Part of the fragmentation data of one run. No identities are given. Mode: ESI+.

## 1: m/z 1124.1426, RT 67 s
203.139=100 / 204.144=18 / 132.104=13 / 921.997=10 / 205.145=8
728.343=6 / 924.013=4 / 742.276=4 / 356.154=4

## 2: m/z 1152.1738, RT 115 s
231.170=100 / 232.174=12 / 233.152=10 / 229.153=8 / 132.113=5
446.291=5 / 230.047=5 / 361.115=5 / 355.143=5

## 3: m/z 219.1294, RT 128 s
110.075=100 / 156.079=41 / 86.101=13 / 162.104=9 / 111.080=7
120.083=6 / 83.065=6 / 93.048=4 / 98.068=4

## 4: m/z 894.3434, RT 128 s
894.345=100 / 731.216=5 / 216.139=4 / 637.196=4 / 555.223=4
372.210=4 / 440.148=4 / 265.083=4 / 307.111=3 / 203.142=3
563.148=3 / 239.151=3 / 462.203=3 / 879.326=3

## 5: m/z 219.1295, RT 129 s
110.075=100 / 156.079=55 / 86.102=8 / 111.078=8 / 93.050=6
162.106=6 / 95.066=5 / 83.065=4

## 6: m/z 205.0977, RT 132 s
115.058=100 / 118.069=94 / 143.075=82 / 117.061=63 / 142.068=48
130.068=31 / 132.083=27 / 144.080=21 / 146.063=21 / 91.059=20
116.060=15 / 119.074=9 / 155.063=9 / 170.059=8

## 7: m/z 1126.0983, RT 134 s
205.099=100 / 188.072=71 / 922.014=15 / 206.102=13 / 189.075=12

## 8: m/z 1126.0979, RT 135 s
205.098=100 / 188.072=61 / 922.004=11 / 189.075=9 / 206.102=9

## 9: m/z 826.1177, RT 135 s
622.029=100 / 188.071=50 / 205.099=23 / 189.077=5 / 623.041=5

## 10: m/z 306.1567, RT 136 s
136.066=100 / 152.059=95 / 129.103=22 / 150.078=21 / 175.116=17
110.067=14 / 100.078=14 / 110.040=14 / 132.104=13 / 101.078=13
102.059=12 / 147.113=12 / 158.101=12 / 197.135=12

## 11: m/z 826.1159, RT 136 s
622.027=100 / 188.072=44 / 205.097=26 / 623.036=19 / 189.075=5

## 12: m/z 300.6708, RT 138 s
136.063=100 / 187.107=25 / 102.057=22 / 130.086=21 / 110.073=20
143.119=18 / 84.086=17 / 129.105=15 / 86.101=15 / 147.114=15
258.144=14 / 156.082=13 / 137.066=11 / 195.117=11

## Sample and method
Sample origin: Mus musculus
MS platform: maXis 4G
Study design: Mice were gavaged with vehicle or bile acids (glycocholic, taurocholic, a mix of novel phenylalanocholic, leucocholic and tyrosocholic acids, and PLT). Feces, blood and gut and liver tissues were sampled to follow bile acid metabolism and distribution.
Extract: methanol-water (7:3)
Treatment: glycocholic acid gavage
Material: caecum
Project: Bile acids gavage experiment
